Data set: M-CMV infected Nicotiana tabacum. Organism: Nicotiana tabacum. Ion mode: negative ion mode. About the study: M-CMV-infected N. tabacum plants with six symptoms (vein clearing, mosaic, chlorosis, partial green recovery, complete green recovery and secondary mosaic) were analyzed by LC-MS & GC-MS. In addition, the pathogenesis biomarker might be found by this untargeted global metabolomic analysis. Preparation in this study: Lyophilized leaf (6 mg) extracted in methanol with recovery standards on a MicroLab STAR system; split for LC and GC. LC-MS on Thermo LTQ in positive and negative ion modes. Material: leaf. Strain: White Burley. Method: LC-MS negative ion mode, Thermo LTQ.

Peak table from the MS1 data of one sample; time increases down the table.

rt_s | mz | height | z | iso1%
50 | 478.7 | 1.8e3 | - | -
50 | 419.0 | 1.1e3 | - | -
50 | 721.3 | 1.1e3 | - | -
50 | 311.6 | 6.7e2 | - | -
50 | 705.4 | 6.3e2 | - | -
50 | 234.1 | 2.7e3 | - | -
50 | 391.1 | 8.4e2 | - | -
50 | 390.1 | 5.5e2 | - | -
50 | 198.0 | 4.9e2 | - | -
50 | 345.2 | 4.7e2 | - | -
50 | 723.6 | 4.6e2 | - | -
51 | 370.2 | 1.1e3 | - | -
51 | 322.2 | 6.5e2 | - | -
51 | 374.8 | 5.8e2 | - | -
51 | 251.9 | 6.1e2 | - | -
52 | 370.7 | 6.6e2 | - | -
52 | 349.0 | 5.6e2 | - | -
52 | 314.5 | 5.3e2 | - | -
53 | 310.9 | 2.9e3 | - | -
53 | 360.3 | 6.9e2 | - | -
53 | 309.1 | 2.0e3 | - | -
53 | 303.2 | 7.8e2 | - | -
54 | 262.0 | 7.3e2 | - | -
54 | 208.2 | 7.0e2 | - | -
54 | 304.0 | 3.5e3 | - | -
55 | 264.9 | 2.0e3 | 1 | 27
55 | 215.1 | 1.7e3 | - | -
55 | 294.3 | 4.7e2 | - | -
56 | 503.3 | 8.4e2 | - | -
56 | 307.2 | 6.4e2 | - | -
56 | 350.0 | 6.4e2 | - | -
56 | 428.6 | 4.5e2 | - | -
57 | 374.7 | 6.4e2 | - | -
57 | 208.0 | 5.1e2 | - | -
57 | 310.5 | 1.3e3 | - | -
57 | 226.6 | 1.1e3 | - | -
58 | 297.1 | 8.2e2 | - | -
58 | 266.4 | 6.7e2 | - | -
58 | 382.2 | 9.7e2 | - | -
58 | 536.2 | 8.0e2 | 1 | 30
58 | 280.5 | 6.4e2 | - | -
59 | 264.3 | 4.9e2 | - | -
59 | 267.5 | 4.7e2 | - | -
59 | 242.1 | 1.4e3 | - | -
60 | 200.2 | 9.8e2 | - | -
60 | 160.3 | 1.1e3 | - | -
60 | 252.1 | 8.9e2 | - | -
60 | 322.8 | 7.2e2 | - | -
61 | 327.1 | 2.9e3 | 1 | 23
61 | 243.0 | 1.7e3 | - | -
61 | 395.1 | 1.4e3 | 1 | 23
62 | 305.0 | 3.4e3 | 1 | 11
62 | 392.2 | 6.1e2 | - | -
62 | 342.1 | 6.8e2 | - | -
63 | 393.2 | 2.8e3 | 1 | 16
63 | 252.5 | 1.2e3 | - | -
64 | 172.1 | 1.8e3 | - | -
64 | 253.0 | 1.7e3 | - | -
64 | 311.1 | 5.9e2 | - | -
64 | 400.6 | 4.8e2 | - | -
64 | 204.1 | 1.2e3 | - | -
64 | 271.1 | 1.1e3 | 1 | 23
64 | 433.1 | 7.0e2 | 1 | 14
64 | 295.2 | 6.4e2 | - | -
64 | 461.2 | 6.1e2 | - | -
64 | 363.1 | 5.5e2 | - | -
64 | 353.0 | 4.9e2 | - | -
64 | 302.8 | 4.1e3 | 1 | 13
64 | 359.1 | 3.7e3 | 1 | 26
64 | 249.1 | 3.5e3 | - | -
64 | 402.3 | 3.4e3 | - | -
64 | 493.2 | 2.3e3 | 1 | 17
64 | 187.1 | 2.3e3 | - | -
64 | 235.0 | 1.9e3 | - | -
64 | 417.1 | 1.9e3 | 1 | 37
64 | 338.1 | 1.8e3 | - | -
64 | 312.1 | 1.8e3 | - | -
64 | 459.1 | 1.8e3 | 1 | 24
64 | 358.0 | 1.5e3 | - | -
64 | 567.1 | 1.4e3 | - | -
64 | 551.1 | 1.3e3 | - | -
64 | 242.2 | 1.2e3 | - | -
64 | 325.0 | 1.1e3 | - | -
64 | 701.3 | 1.1e3 | 1 | 21
64 | 477.3 | 1.1e3 | 1 | 41
64 | 215.0 | 1.0e3 | - | -
64 | 368.4 | 9.2e2 | - | -
64 | 331.2 | 9.1e2 | - | -
64 | 371.1 | 8.2e2 | 1 | 31
64 | 337.3 | 5.5e2 | - | -
64 | 447.2 | 5.4e2 | - | -
64 | 248.0 | 5.3e2 | - | -
64 | 334.8 | 5.1e2 | - | -
64 | 291.1 | 4.9e2 | - | -
64 | 476.5 | 4.8e2 | - | -
65 | 148.1 | 3.7e3 | - | -
65 | 308.1 | 2.0e3 | - | -
65 | 245.0 | 1.6e3 | - | -
65 | 404.2 | 1.6e3 | - | -
65 | 202.1 | 1.5e3 | - | -
